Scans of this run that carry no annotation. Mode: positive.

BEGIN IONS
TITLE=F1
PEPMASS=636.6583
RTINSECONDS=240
550.2944 7
548.3382 7
533.2688 8
471.2050 5
445.2196 5
437.2200 23
436.2181 100
435.2585 10
409.2258 6
408.2234 26
396.1856 8
395.6847 19
358.1258 6
357.1670 6
355.1508 19
338.1253 7
331.1658 12
323.1369 21
322.1774 13
305.1504 6
305.1306 6
299.1631 5
267.1357 7
266.1170 27
253.1593 5
249.0920 6
244.0866 15
228.1283 9
226.1121 17
216.0918 5
155.0881 10
115.0828 9
110.0679 15
102.0518 10
101.0679 5
86.0939 9
END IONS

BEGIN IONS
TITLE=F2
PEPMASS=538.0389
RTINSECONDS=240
516.7756 31
516.2720 59
515.3130 23
451.7510 40
436.2595 38
436.2150 21
435.2586 100
401.2780 26
396.2346 23
373.7247 28
355.1519 59
339.1994 20
331.1830 24
325.2025 23
323.1365 27
322.1782 51
305.1510 53
288.1942 46
266.1169 44
253.1567 43
244.0856 22
231.1160 46
226.1111 64
216.0923 20
200.1347 29
198.1172 25
183.1055 22
175.1134 27
147.9988 56
129.0989 52
120.0778 38
115.0824 28
110.0685 39
102.0521 35
86.0943 48
84.0416 34
END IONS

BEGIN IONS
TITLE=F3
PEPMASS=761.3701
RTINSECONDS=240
759.3138 23
748.8541 23
748.3498 23
747.8464 41
683.3381 19
682.8300 35
682.3310 37
674.3268 17
673.3196 43
640.3448 42
632.7984 29
623.7964 17
573.2988 17
533.7506 20
526.2542 18
485.7271 26
485.2269 42
410.1910 42
397.1542 34
395.2171 24
393.1837 18
392.1815 100
380.6648 21
380.1593 46
323.1642 52
296.1526 21
295.1319 39
278.1429 17
269.0998 35
244.1212 60
226.1124 18
212.1329 20
187.1014 20
159.1084 37
147.0714 21
120.0773 44
END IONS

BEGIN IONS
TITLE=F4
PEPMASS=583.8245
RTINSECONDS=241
582.3049 35
554.3506 10
550.3214 18
451.2563 11
419.2293 9
406.2225 9
405.7166 17
397.2016 30
369.2003 10
327.1926 10
285.1311 11
284.1249 53
261.1136 15
256.1361 31
242.1451 8
233.1215 25
230.1417 9
228.1267 32
226.1487 23
219.1267 16
211.0987 9
185.1599 9
183.1448 9
175.0851 23
159.0872 18
136.0719 25
130.1007 12
129.0981 100
127.0822 27
125.0666 9
120.0775 9
110.0667 9
86.0930 17
84.0779 15
84.0427 8
70.0628 9
END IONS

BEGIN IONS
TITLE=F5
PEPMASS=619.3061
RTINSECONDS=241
579.2872 4
570.2656 5
496.7454 6
496.2436 11
473.2180 11
471.2027 8
461.2284 9
460.7270 16
450.2511 12
445.2245 8
374.1548 9
352.1902 6
351.1876 25
338.6719 7
327.1596 6
326.1569 33
318.1672 9
316.1514 5
298.1611 6
248.1363 9
247.1331 55
245.1178 20
228.0953 5
227.0926 43
220.1424 15
219.1396 100
218.1270 5
217.1240 33
204.1253 16
199.0992 10
169.0896 15
147.1062 5
141.0956 10
121.0781 7
120.0752 79
70.0623 5
END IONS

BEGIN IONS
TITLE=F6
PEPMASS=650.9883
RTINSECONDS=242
602.3247 4
545.2698 4
544.9348 5
473.2169 5
471.2041 4
445.2254 4
443.2408 3
375.1711 4
374.1540 5
333.1780 4
327.1593 4
326.1567 18
318.1659 6
316.1510 5
248.1359 7
247.1326 44
245.1180 16
244.0819 7
243.1237 5
240.1236 4
228.0957 4
227.0923 37
220.1425 14
219.1395 90
218.1268 5
217.1240 34
216.0877 3
199.0987 14
186.1154 7
169.0894 23
141.0958 15
129.0961 12
121.0783 8
120.0750 100
72.0778 3
70.0622 7
END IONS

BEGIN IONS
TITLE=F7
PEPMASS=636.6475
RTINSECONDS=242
550.2871 7
548.3312 7
533.2557 8
471.1982 7
437.2142 28
436.2103 100
435.2514 13
409.2218 7
408.2166 28
396.1793 9
395.6786 18
358.1205 9
357.1592 8
355.1440 19
338.1198 9
331.1602 13
323.1322 24
322.1733 13
305.1430 7
305.1222 9
267.1294 6
266.1130 29
253.1555 6
249.0872 7
244.0820 14
228.1232 8
226.1086 18
200.1297 8
183.1052 6
155.0846 9
129.0956 6
120.0747 7
115.0810 8
110.0666 15
102.0503 12
86.0917 17
END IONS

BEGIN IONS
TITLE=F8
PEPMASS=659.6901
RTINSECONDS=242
652.8666 11
652.3656 19
617.3365 9
616.8320 12
596.8293 7
596.3303 13
595.8267 25
552.8030 10
540.2880 8
539.7878 14
539.2883 27
496.7663 20
496.2659 28
440.2271 24
439.7260 46
425.7302 12
315.1317 19
298.1054 20
287.1379 8
270.1109 8
242.1386 10
240.1235 7
231.1602 26
204.1039 13
200.1302 35
187.0788 10
183.1035 10
169.0899 7
160.0864 11
159.0845 100
132.0957 10
130.0589 36
129.0960 92
101.0669 19
86.0924 17
84.0404 11
END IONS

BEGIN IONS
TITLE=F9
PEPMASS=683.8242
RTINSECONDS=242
658.3245 6
579.2911 8
561.2620 9
560.7620 19
525.7505 8
525.2468 13
480.2213 19
473.2161 11
403.1897 11
374.1564 9
373.1988 9
372.1960 39
333.1667 14
327.1593 7
326.1562 31
318.1682 15
316.1522 7
283.1302 9
257.1390 12
248.1338 11
247.1339 76
245.1171 21
228.0973 8
227.0917 56
220.1420 12
219.1400 100
217.1248 30
199.0995 28
186.1154 13
169.0900 16
141.0966 11
136.0694 9
129.0957 20
121.0774 7
120.0749 72
70.0615 8
END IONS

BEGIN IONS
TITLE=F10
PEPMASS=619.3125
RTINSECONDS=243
557.9965 6
539.9867 19
496.7484 6
496.2489 10
477.9721 8
473.2223 9
471.2080 9
461.2326 8
460.7319 15
450.2564 12
445.2283 8
374.1585 11
351.1909 27
338.6753 6
327.1628 6
326.1594 34
318.1709 8
316.1544 6
298.1632 5
248.1385 9
247.1357 57
245.1203 20
228.0977 5
227.0948 48
220.1445 16
219.1419 100
217.1259 35
204.1268 17
199.1007 12
169.0911 15
147.1073 5
141.0972 11
129.0975 5
121.0794 6
120.0765 90
70.0629 6
END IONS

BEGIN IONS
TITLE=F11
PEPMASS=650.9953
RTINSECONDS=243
583.3020 6
471.2090 5
462.2201 5
445.2287 4
365.2057 8
337.2115 9
333.1821 5
326.1600 21
318.1720 8
316.1526 7
300.1805 8
248.1394 7
247.1351 47
245.1191 19
244.0843 6
243.1258 7
240.1256 4
230.1060 32
227.0944 35
220.1451 14
219.1420 88
217.1264 35
216.1267 5
201.1160 12
199.1376 11
199.1015 17
186.1187 7
173.1239 7
171.1444 8
169.0911 22
141.0972 14
129.0967 16
121.0800 10
120.0762 100
72.0783 5
70.0629 8
END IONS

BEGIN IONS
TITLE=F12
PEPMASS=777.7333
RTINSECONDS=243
762.4060 6
761.9059 13
761.4026 15
645.3454 8
530.3199 18
518.2794 9
478.2501 6
465.2386 10
464.7356 16
406.2025 14
405.1993 51
388.1740 6
379.1845 6
367.2214 7
351.1927 11
339.2291 6
310.2017 6
292.1187 19
277.1458 21
268.1560 12
264.1259 7
249.1513 20
243.1453 15
242.1416 100
240.1613 8
225.1149 18
214.1479 11
211.1371 7
208.0911 7
183.1427 13
181.0912 9
175.1134 11
155.0754 11
136.0709 38
131.1129 30
86.0933 20
END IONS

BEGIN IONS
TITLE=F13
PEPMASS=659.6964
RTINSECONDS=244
652.8725 13
652.3743 14
596.8298 11
596.3345 17
595.8336 20
589.3536 17
539.7911 16
539.2900 23
502.2439 10
496.7714 17
496.2713 21
476.2719 13
440.7378 10
440.2311 24
439.7306 44
425.7305 16
339.1910 20
315.1342 20
300.1807 11
298.1091 23
270.1147 11
242.1397 15
231.1626 26
204.1066 11
201.1172 18
200.1323 40
187.0777 11
173.1229 14
160.0894 13
159.0857 100
136.0711 38
132.0966 14
130.0603 33
129.0972 94
101.0669 26
86.0935 25
END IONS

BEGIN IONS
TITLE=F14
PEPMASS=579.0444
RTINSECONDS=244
465.2345 6
447.2561 8
410.2365 9
405.7119 8
405.2143 16
404.7133 32
394.2009 10
391.2163 9
390.7149 16
342.1914 12
326.1609 9
296.1376 7
295.1345 30
268.1428 8
267.1400 40
247.1346 7
245.1205 13
240.1251 5
234.1355 9
231.1630 13
227.0945 29
219.1415 12
217.1259 28
211.1366 7
199.1013 17
186.1173 8
183.1432 14
169.0918 8
155.0765 8
147.1079 6
141.0965 7
129.0977 21
121.0794 9
120.0761 100
86.0936 14
70.0627 13
END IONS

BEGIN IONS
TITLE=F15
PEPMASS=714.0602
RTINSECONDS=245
678.3745 16
677.8728 34
677.3713 41
663.3762 9
621.8336 13
621.3325 35
620.8306 46
557.3022 7
556.8012 10
503.7834 9
496.2802 7
439.7378 12
363.1966 13
341.2124 7
315.1395 25
298.1132 21
287.1438 7
270.1188 8
242.1451 11
235.1038 7
231.1662 28
207.1086 11
204.1087 12
200.1352 32
187.0830 11
183.1090 9
160.0909 12
159.0884 100
136.0732 17
132.0992 11
130.1021 7
130.0623 30
129.0995 100
101.0689 20
86.0947 17
84.0427 11
END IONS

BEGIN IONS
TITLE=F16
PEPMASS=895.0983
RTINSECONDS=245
883.4203 18
882.9166 21
812.3768 12
798.3176 13
686.3096 16
685.8105 22
673.3242 18
641.3561 33
640.3521 100
581.2468 12
580.7447 15
543.3019 15
526.2584 25
509.2620 15
492.2536 11
491.2518 31
411.1976 11
410.1959 45
395.2199 22
393.1878 16
392.1851 69
382.2009 11
367.2260 11
323.1644 51
313.1428 13
296.1531 16
295.1693 12
295.1350 17
278.1453 11
231.1658 12
226.1142 17
212.1351 14
195.1091 11
187.1040 17
159.1098 16
120.0780 20
END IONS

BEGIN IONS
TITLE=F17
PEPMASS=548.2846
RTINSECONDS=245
467.7481 5
467.2462 8
465.2396 4
462.2262 4
461.2623 10
404.2421 4
394.2055 8
376.7110 3
376.2092 7
333.1853 5
326.1656 12
316.1601 3
313.6859 3
296.1410 6
295.1381 25
276.1511 4
268.1479 7
267.1440 36
258.1396 7
247.1390 6
245.1236 11
240.1299 4
227.0985 23
219.1449 10
218.1313 4
217.1293 25
199.1039 11
186.1200 14
169.0935 9
141.0991 8
136.0721 6
129.0993 20
121.0815 8
120.0782 100
84.0786 3
70.0639 8
END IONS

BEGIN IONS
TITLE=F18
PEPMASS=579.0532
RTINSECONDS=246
461.2609 6
447.2589 7
410.2403 8
405.2202 15
404.7200 32
394.2053 11
391.2245 9
390.7236 17
342.6986 7
342.1964 15
331.1858 7
326.1655 8
296.1428 7
295.1388 24
267.1449 31
245.1238 11
234.1391 12
231.1655 9
227.0976 23
219.1469 8
217.1306 22
201.1185 7
199.1042 18
186.1208 7
183.1452 16
171.1084 6
155.0781 9
147.1083 7
143.1150 7
141.0981 8
136.0725 8
129.0999 28
121.0803 7
120.0781 100
86.0950 16
70.0648 12
END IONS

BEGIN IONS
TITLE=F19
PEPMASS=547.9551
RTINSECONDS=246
467.7527 4
467.2496 8
462.2290 4
461.2675 8
394.2067 6
333.1862 3
326.1678 11
296.1445 5
295.1412 23
276.1519 5
268.1509 7
267.1463 34
258.1425 7
247.1414 4
245.1248 10
228.1032 3
227.1003 21
219.1473 8
218.1336 4
217.1312 23
199.1060 8
186.1215 12
169.0953 10
143.1161 3
141.1004 7
129.1006 21
121.0826 9
120.0793 100
84.0795 3
70.0648 7
END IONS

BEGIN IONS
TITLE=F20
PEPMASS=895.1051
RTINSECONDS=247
883.4277 21
882.9254 22
769.4315 16
768.4313 53
686.3166 17
685.8170 20
673.3394 23
669.3655 42
655.3493 18
641.3627 40
640.3591 100
580.7487 17
545.3025 23
543.3071 17
542.2676 14
541.3062 25
526.2645 21
491.2569 34
443.1990 17
426.1731 17
414.2096 14
410.1985 43
395.2234 25
393.1907 14
392.1892 65
355.2304 79
323.1691 48
315.1425 47
296.1583 16
295.1368 18
231.1677 17
212.1366 18
187.1062 16
159.1097 18
120.0785 19
101.0695 18
END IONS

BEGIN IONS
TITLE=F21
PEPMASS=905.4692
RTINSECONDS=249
905.4691 36
806.4017 5
741.3944 7
740.3919 13
737.3685 7
736.3679 31
735.3644 67
641.3246 6
638.3124 6
571.2915 5
570.2877 16
542.2899 4
493.2521 5
492.2494 27
491.2461 100
473.2350 6
472.2224 4
471.2194 16
415.2317 6
387.2362 7
330.2002 4
327.1724 8
326.1687 39
298.1735 4
292.1273 4
268.1638 14
265.1521 9
245.1270 15
228.1051 4
227.1006 34
217.1319 16
199.1063 7
171.1111 3
136.0744 4
END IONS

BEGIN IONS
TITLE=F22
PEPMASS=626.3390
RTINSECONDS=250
624.0306 26
623.0284 99
622.0282 5
593.3260 5
541.0026 8
503.7738 7
503.2687 11
487.2496 8
485.2378 6
473.2341 5
468.2527 8
467.7536 16
464.2837 7
450.2720 8
365.2162 12
351.2010 14
345.6921 9
340.1851 21
326.1689 16
318.1794 11
248.1473 11
247.1434 64
245.1286 19
241.1172 26
227.1011 21
220.1515 18
219.1482 100
218.1478 12
217.1332 36
213.1226 10
204.1332 12
199.1078 5
169.0967 16
141.1010 13
121.0840 10
120.0799 94
END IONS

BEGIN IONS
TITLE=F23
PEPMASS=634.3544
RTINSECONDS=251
530.3488 4
529.3438 8
469.2420 4
401.2923 3
371.1903 7
335.1775 4
334.1773 17
288.2033 4
277.1538 17
271.1779 3
258.1088 5
250.1633 10
249.1597 48
243.1333 4
221.0896 6
193.0968 5
175.1191 12
137.0795 11
136.0753 100
86.0959 9
END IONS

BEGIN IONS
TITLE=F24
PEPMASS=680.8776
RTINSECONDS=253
673.3226 3
672.3192 5
607.3132 3
559.2365 5
494.2346 4
461.2864 5
365.1925 4
316.1494 4
251.1498 6
244.0954 4
230.1585 14
229.1552 100
223.1558 3
217.0823 15
189.0868 8
183.1492 3
171.0771 5
110.0719 6
70.0655 4
END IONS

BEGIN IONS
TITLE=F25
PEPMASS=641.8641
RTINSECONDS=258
627.3771 8
611.3691 9
610.3577 25
582.3671 9
526.7892 8
498.2756 12
497.2723 53
469.2785 11
452.2534 11
410.2355 8
385.1924 16
384.1886 62
356.1947 9
339.1680 8
315.1460 28
298.1200 17
297.1581 30
273.1566 17
256.1290 20
242.1501 13
231.1724 18
226.1573 9
204.1133 9
200.1042 9
187.0878 15
185.0912 13
183.1114 8
159.0925 100
157.0977 14
136.0748 16
132.1021 23
130.0671 35
129.1017 23
101.0729 28
86.0978 12
84.0443 10
END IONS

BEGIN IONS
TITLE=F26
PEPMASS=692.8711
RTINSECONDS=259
677.3718 15
676.3690 37
570.2933 6
542.2978 4
496.2682 3
473.2403 9
471.2259 8
465.2518 8
461.2499 6
460.7498 9
450.2734 10
445.2469 6
395.2175 8
394.2147 29
374.1729 6
351.2048 18
327.1768 5
326.1724 29
318.1838 5
298.1761 4
296.1495 21
295.1456 100
268.1541 23
267.1504 98
247.1453 7
245.1297 16
227.1039 30
219.1496 9
217.1347 16
204.1348 10
199.1094 7
169.0986 6
159.0918 4
129.1031 5
121.0842 7
120.0811 84
END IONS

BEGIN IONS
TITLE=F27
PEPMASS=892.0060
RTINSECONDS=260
892.0042 84
826.4556 6
825.9567 7
799.4830 7
787.4002 6
746.4442 9
745.9438 10
731.3851 7
730.3778 16
682.4236 11
681.9241 24
681.4216 31
617.2955 14
615.8729 6
518.2271 7
422.1761 14
421.1736 66
404.1470 8
367.2351 5
343.2441 9
342.2405 41
326.1726 6
310.2151 12
293.1330 18
292.1306 100
280.1663 6
275.1037 16
264.1366 10
258.1098 13
211.1452 17
197.1300 18
183.1504 14
181.0983 39
169.1345 19
137.0795 6
136.0761 57
END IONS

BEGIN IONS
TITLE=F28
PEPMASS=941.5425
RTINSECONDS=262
941.5428 100
883.5033 8
883.0022 14
882.5002 14
826.9614 9
826.4594 17
825.9581 17
795.9794 7
795.4780 7
787.4030 7
769.4151 7
731.9592 8
731.4584 17
731.3855 8
730.9568 19
730.3812 18
617.2963 12
616.3765 8
615.8749 12
441.3102 21
422.1776 12
421.1747 51
324.2305 7
310.2148 7
293.1340 11
292.1312 64
275.1042 11
264.1359 7
258.1099 9
231.1718 13
211.1455 12
197.1297 12
183.1502 8
181.0983 24
169.1345 12
136.0762 39
END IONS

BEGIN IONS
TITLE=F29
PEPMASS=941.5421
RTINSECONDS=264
941.5422 100
883.5034 8
883.0019 14
882.5006 13
826.9595 9
826.4594 17
825.9578 18
795.4785 7
787.4030 7
769.4152 7
731.9598 8
731.4579 16
731.3847 7
730.9565 19
730.3812 18
617.2965 13
616.3767 9
615.8749 12
559.3331 7
441.3103 22
422.1775 12
421.1749 54
324.2306 7
310.2148 8
293.1346 11
292.1313 67
275.1044 11
264.1358 7
258.1102 10
231.1720 14
211.1459 13
197.1299 12
183.1506 8
181.0986 25
169.1345 11
136.0764 39
END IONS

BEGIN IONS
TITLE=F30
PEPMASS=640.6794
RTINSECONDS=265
640.6788 4
595.3214 4
554.2535 5
507.2691 4
421.1714 3
292.1315 20
275.1034 7
258.1054 4
231.1707 3
202.0894 4
197.1318 4
183.1516 4
181.0978 32
169.1343 9
147.0445 6
137.0794 10
136.0763 100
86.0973 3
END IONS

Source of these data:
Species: Mus musculus
Acquired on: impact
Method: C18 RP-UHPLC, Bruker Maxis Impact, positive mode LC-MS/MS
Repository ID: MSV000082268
